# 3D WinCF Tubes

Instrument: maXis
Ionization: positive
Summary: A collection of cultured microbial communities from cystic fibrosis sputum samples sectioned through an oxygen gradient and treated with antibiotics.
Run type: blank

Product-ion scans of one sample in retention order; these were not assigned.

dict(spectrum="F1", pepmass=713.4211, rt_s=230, masses=[84.0762,123.0989,159.0638,166.1560,168.0344,168.1659,206.0751,216.1227,217.1245,285.1090,291.9194,298.2010,299.1985,382.9528,398.2744,402.2872,499.3018,713.4211], heights=[133,163,161,147,156,138,140,999,266,133,166,612,229,140,145,147,154,217])

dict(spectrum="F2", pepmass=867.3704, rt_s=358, masses=[163.1437,217.0412,225.2292,248.8931,283.7882,335.7868,400.2287,453.1662,454.1701,455.1682,456.1746,603.5469,683.6134,690.6949,725.0863,746.9489,781.0347,786.0593], heights=[55,62,68,61,72,56,52,999,214,174,82,60,64,65,62,55,64,59])

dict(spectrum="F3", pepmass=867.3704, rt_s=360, masses=[437.1934,453.1676,454.1713,455.1696,457.1763], heights=[102,999,331,212,42])

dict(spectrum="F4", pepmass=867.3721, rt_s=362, masses=[453.1665,454.1699,455.1690], heights=[999,253,113])

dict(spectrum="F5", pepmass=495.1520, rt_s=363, masses=[84.0780,124.9896,138.0555,184.0776,192.9777,264.8690,277.0705,284.9378,306.1149,334.0186,381.0450,386.4735,434.0535,437.1903,438.1971,438.3796,438.5211,489.1710], heights=[99,82,77,137,75,74,94,74,105,80,79,87,90,999,164,80,77,74])

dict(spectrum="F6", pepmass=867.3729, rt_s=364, masses=[453.1674,453.2255,454.1702,455.1639,456.1694], heights=[999,47,365,139,54])

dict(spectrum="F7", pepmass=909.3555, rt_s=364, masses=[416.2048,431.6549,437.1321,437.1944,438.1964,438.2612,439.2025,447.8408,453.6649,459.1688,490.1313,491.1302,492.1278,495.1542,496.1570,497.1598,499.1638,758.3082], heights=[49,49,50,999,362,52,70,45,68,45,109,68,70,178,63,45,165,49])

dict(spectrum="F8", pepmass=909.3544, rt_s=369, masses=[216.0961,415.4830,437.1928,438.1977,439.2072,471.1669,491.1332,491.1865,495.1505,496.1543,497.1460,499.1629,500.1628,634.2673], heights=[47,44,999,259,91,68,114,49,162,61,73,85,88,47])

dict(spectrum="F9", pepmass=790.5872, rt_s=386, masses=[104.1037,117.0905,159.1591,184.0724,185.0757,186.0778,234.1433,268.2738,291.2202,379.8975,552.9868,556.9720,603.5292,605.5452,606.5524,608.7373,677.0337,790.5825], heights=[136,999,143,861,169,141,145,143,203,145,141,174,167,553,148,148,136,162])

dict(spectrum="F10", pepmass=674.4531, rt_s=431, masses=[187.1163,202.8717,203.1294,224.9280,234.8801,238.1389,242.2839,243.2832,251.1657,259.0683,279.2689,289.9631,291.2237,356.0678,369.0653,370.7476,382.3464,436.7957], heights=[130,117,107,113,132,95,999,95,121,123,95,111,97,92,97,127,99,123])

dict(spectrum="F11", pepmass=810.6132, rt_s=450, masses=[86.0937,120.9646,123.1145,140.0671,146.9786,147.0042,178.0410,184.0708,185.0745,189.2025,207.9946,337.2702,419.8308,447.1182,708.0860,750.5051,751.5938,808.5715], heights=[135,97,90,80,191,107,92,999,110,114,134,107,97,87,89,159,139,114])

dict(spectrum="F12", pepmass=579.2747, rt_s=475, masses=[115.9988,119.0826,121.0957,149.0599,160.0457,233.0267,235.0142,254.2785,385.7591,437.2446,438.1970,548.4294,561.2708,562.2579,576.4286,577.4081,577.5129,579.2745], heights=[79,61,56,79,71,61,60,60,60,60,76,62,126,59,104,62,59,999])

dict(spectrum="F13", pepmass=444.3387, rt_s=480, masses=[151.0715,152.0014,155.1002,163.1490,177.0107,183.0384,200.7708,261.0658,295.3023,297.2115,298.1581,305.1112,306.9787,361.1690,366.9722,386.2125,401.1604,444.3355], heights=[186,189,170,167,95,104,127,189,131,140,88,131,98,121,118,176,157,999])

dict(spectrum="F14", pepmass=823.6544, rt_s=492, masses=[103.0377,126.0566,149.1304,168.0630,184.0722,185.0766,186.0728,228.1295,264.2389,283.0488,314.2832,333.0570,460.3499,473.2428,565.5472,640.5929,642.5872,764.5877], heights=[105,104,122,141,999,193,193,113,123,116,122,107,105,104,105,184,130,179])

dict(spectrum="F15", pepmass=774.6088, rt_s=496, masses=[124.9986,166.0664,184.0725,185.0740,195.0036,204.0860,309.2882,352.2780,511.0146,511.3382,604.5317,626.8353,632.6318,633.5679,633.6046,634.5683,661.6079,772.6168], heights=[149,89,999,95,104,85,86,92,92,91,86,91,112,106,87,131,95,124])

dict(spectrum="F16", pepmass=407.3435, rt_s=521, masses=[109.1034,124.9365,125.0016,148.0304,155.1399,163.0500,177.0504,184.0714,195.1215,197.7767,210.2252,264.2700,265.2745,265.3065,299.0616,391.3039,391.3314,405.2615], heights=[110,99,184,95,87,95,92,999,232,104,115,347,140,87,90,103,88,164])

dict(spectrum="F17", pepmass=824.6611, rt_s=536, masses=[169.1963,184.0722,186.0755,204.0827,259.2094,282.2703,366.1427,471.2085,512.2069,722.6165,763.4968,767.4842,768.7458,818.4620,822.4553,822.6423,822.6871,824.6549], heights=[114,999,128,117,130,134,134,143,114,141,117,117,156,128,143,139,176,286])

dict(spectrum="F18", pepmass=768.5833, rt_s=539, masses=[184.0731,239.9924,272.0445,408.3828,549.3284,566.5673,569.8013,577.5196,580.5308,585.5148,627.5280,631.5506,707.4984,709.5114,710.5165,711.5356,712.5623,768.5875], heights=[999,171,157,171,166,164,178,269,166,159,445,207,252,171,159,195,176,369])

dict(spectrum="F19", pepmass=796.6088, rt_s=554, masses=[95.0838,131.0942,137.0648,184.0735,185.0635,192.0071,193.0083,204.0854,299.2646,337.3149,417.1790,607.5611,608.5807,659.5930,736.5242,784.5667,794.6031,796.6108], heights=[81,82,79,999,73,67,61,69,70,75,79,62,84,105,93,65,135,81])

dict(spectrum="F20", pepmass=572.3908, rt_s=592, masses=[117.0524,176.1126,202.1235,220.1284,238.1696,240.0600,248.1276,248.1723,249.1278,266.1378,317.1707,348.1390,387.1736,400.2454,460.2656,512.3724,513.3691,572.3948], heights=[114,117,174,202,126,157,491,124,141,301,152,141,119,169,250,358,248,999])

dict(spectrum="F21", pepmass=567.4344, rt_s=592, masses=[107.0454,122.0592,147.1157,174.1272,175.1111,193.1206,202.1214,203.1214,220.1304,230.1143,248.1266,249.1296,250.1317,266.1393,267.1388,282.2770,299.3029,310.3095], heights=[66,93,119,146,118,121,528,90,170,146,999,285,90,749,218,99,107,156])

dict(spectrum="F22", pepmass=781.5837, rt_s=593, masses=[87.0384,117.0878,175.1332,184.0743,186.1251,231.1447,233.1755,291.2082,339.2966,389.3040,391.3466,407.3023,413.2646,414.2731,502.8645,598.5545,641.5748,778.5368], heights=[328,464,999,792,570,328,868,343,333,394,338,661,500,757,323,394,373,399])

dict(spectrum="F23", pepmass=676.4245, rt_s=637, masses=[96.0574,119.0853,158.9716,173.1210,232.1801,267.0615,292.3022,298.2753,310.3073,328.0954,402.4641,465.3289,495.2552,545.4092,585.5485,631.6692,674.6653,676.4246], heights=[276,196,184,202,181,184,424,184,543,175,181,175,246,175,282,172,237,999])

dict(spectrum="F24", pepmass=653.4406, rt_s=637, masses=[119.0812,119.1157,133.0822,138.9052,216.9189,230.9067,245.9889,252.2682,253.2595,258.8355,263.2742,264.2670,265.2710,265.3074,282.2727,294.3061,297.2727,323.3096], heights=[143,127,143,141,129,148,136,186,132,127,127,999,320,127,245,139,161,143])

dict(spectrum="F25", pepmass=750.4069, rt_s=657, masses=[81.0688,87.0417,163.0764,181.0504,184.0733,191.0656,209.0742,209.0958,235.0623,253.0701,271.0779,606.5453,633.6185,709.3817,710.3857,711.3847,712.3827,747.4921], heights=[136,173,148,500,219,142,148,188,200,999,250,276,125,742,234,216,119,149])

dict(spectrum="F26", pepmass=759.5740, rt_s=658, masses=[98.9882,101.0698,101.0978,109.1002,163.0738,181.0462,184.0722,208.0683,209.0802,210.0867,216.9206,235.0601,253.0708,647.4481,648.4535,755.6701,756.6710,759.5753], heights=[33,62,42,40,58,98,351,36,56,40,35,59,144,174,49,48,39,999])

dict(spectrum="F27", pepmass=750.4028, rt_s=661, masses=[120.9620,125.0005,181.0493,184.0710,207.0583,209.0778,226.9503,253.0682,383.2025,488.8800,605.5452,606.5571,709.3770,710.3796,711.3760,712.3664,713.3741,747.4879], heights=[80,84,141,482,192,263,78,595,185,85,274,169,999,725,915,210,125,79])

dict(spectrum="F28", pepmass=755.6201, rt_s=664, masses=[87.0423,157.1271,163.0741,181.0496,181.0842,184.0753,209.0790,253.0695,254.0741,255.0734,271.0823,383.2047,495.3316,647.4459,711.3819,712.3810,713.3864,752.3880], heights=[94,80,134,281,90,91,143,999,190,76,294,100,77,112,622,390,102,88])

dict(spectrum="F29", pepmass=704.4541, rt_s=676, masses=[117.0931,122.0911,131.0671,184.0755,211.0680,252.8767,256.9582,271.2684,297.2700,311.2814,339.2863,341.1930,343.0020,493.3140,591.6842,591.8922,605.5452,704.4573], heights=[421,389,295,295,327,308,308,371,371,333,371,320,295,333,320,433,308,999])

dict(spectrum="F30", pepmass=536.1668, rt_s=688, masses=[147.0651,149.0444,167.0553,221.0864,223.0663,253.2628,281.0497,282.0558,282.2784,283.2805,299.0610,300.0634,301.0630,310.3065,344.9813,359.0322,415.0397,499.2620], heights=[160,276,193,159,123,150,386,253,999,328,622,143,189,136,130,137,120,113])

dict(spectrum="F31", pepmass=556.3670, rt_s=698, masses=[89.0549,133.0797,162.0590,175.1292,177.1148,183.2106,190.0155,201.1316,203.1280,214.9876,215.9155,216.9216,226.9452,261.1750,327.2084,352.8907,418.9842,437.2050], heights=[306,355,404,371,382,355,300,410,999,349,339,317,557,371,355,328,360,311])

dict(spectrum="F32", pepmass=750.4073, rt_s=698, masses=[120.9624,128.0778,164.0074,184.0708,203.1239,256.1427,274.1568,320.1445,321.1497,341.0346,406.2887,485.4724,504.8192,605.5553,709.3812,710.3796,711.3760,712.3829], heights=[133,123,117,274,148,142,121,199,181,128,151,149,119,217,999,375,386,231])

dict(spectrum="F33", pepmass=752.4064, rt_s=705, masses=[87.0383,101.0959,115.0761,115.1060,145.0804,163.0707,166.1006,167.1010,200.1353,253.0668,319.2835,366.9045,453.3704,466.3633,709.3787,710.3821,711.3802,712.3835], heights=[106,103,108,117,127,145,134,124,106,202,110,112,108,101,999,404,582,293])

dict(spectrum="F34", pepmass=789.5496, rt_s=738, masses=[86.0954,131.0308,135.0987,145.0922,157.1247,176.0654,176.1393,183.8356,184.0723,203.1215,226.9499,235.0910,316.8441,486.7927,605.5493,689.6473,706.5275,789.5484], heights=[142,134,115,144,132,123,119,138,999,194,138,163,127,146,127,123,153,261])

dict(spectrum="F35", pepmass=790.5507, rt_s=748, masses=[87.0398,96.9202,123.0924,171.0812,173.1598,184.0720,213.9306,221.1548,226.8222,238.1175,279.0809,605.5620,605.6077,718.9921,729.5390,787.3700,787.7661,790.5435], heights=[134,147,118,126,105,999,120,107,109,120,111,210,115,109,115,117,120,460])

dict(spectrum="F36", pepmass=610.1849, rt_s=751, masses=[167.0572,215.9947,221.0835,226.9576,239.0930,240.0930,266.9987,281.0490,282.3166,285.0101,299.0647,300.7834,324.3758,344.9716,355.0701,356.0660,357.0690,402.9727], heights=[178,101,416,114,430,142,136,223,190,308,372,105,107,183,999,122,323,129])

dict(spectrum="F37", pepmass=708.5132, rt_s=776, masses=[317.8682,439.2033,440.1967,484.5244,495.2658,496.2672,549.1957,551.3273,551.3865,552.3316,607.3917,608.3942,663.4534,663.5600,664.4621,665.4598,688.0679,705.6733], heights=[67,126,113,70,548,133,77,999,86,157,815,297,691,73,166,74,69,69])

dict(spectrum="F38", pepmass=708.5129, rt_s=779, masses=[226.9519,242.8504,404.0335,437.1384,440.2052,495.2633,495.3344,496.2688,551.3306,552.3309,553.3360,607.3906,607.4676,608.3973,609.4034,663.4544,664.4591,665.4612], heights=[43,42,43,44,66,610,50,275,999,349,78,840,44,288,119,888,400,171])

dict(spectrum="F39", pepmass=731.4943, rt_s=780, masses=[87.0425,233.1721,337.2689,371.2431,589.5520,685.4415,686.4398,687.4429,688.4435,689.4503,714.5087,727.4710,728.4741], heights=[41,68,46,47,48,123,999,722,195,78,45,45,56])

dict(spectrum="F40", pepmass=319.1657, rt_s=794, masses=[119.0549,134.0769,148.0741,169.0775,199.1291,212.1127,213.1102,213.1525,221.9185,235.0938,237.1096,258.1609,259.1040,260.1097,276.1191,278.1353,279.1399,319.1659], heights=[140,134,129,159,151,131,416,164,144,142,327,164,142,129,142,573,144,999])
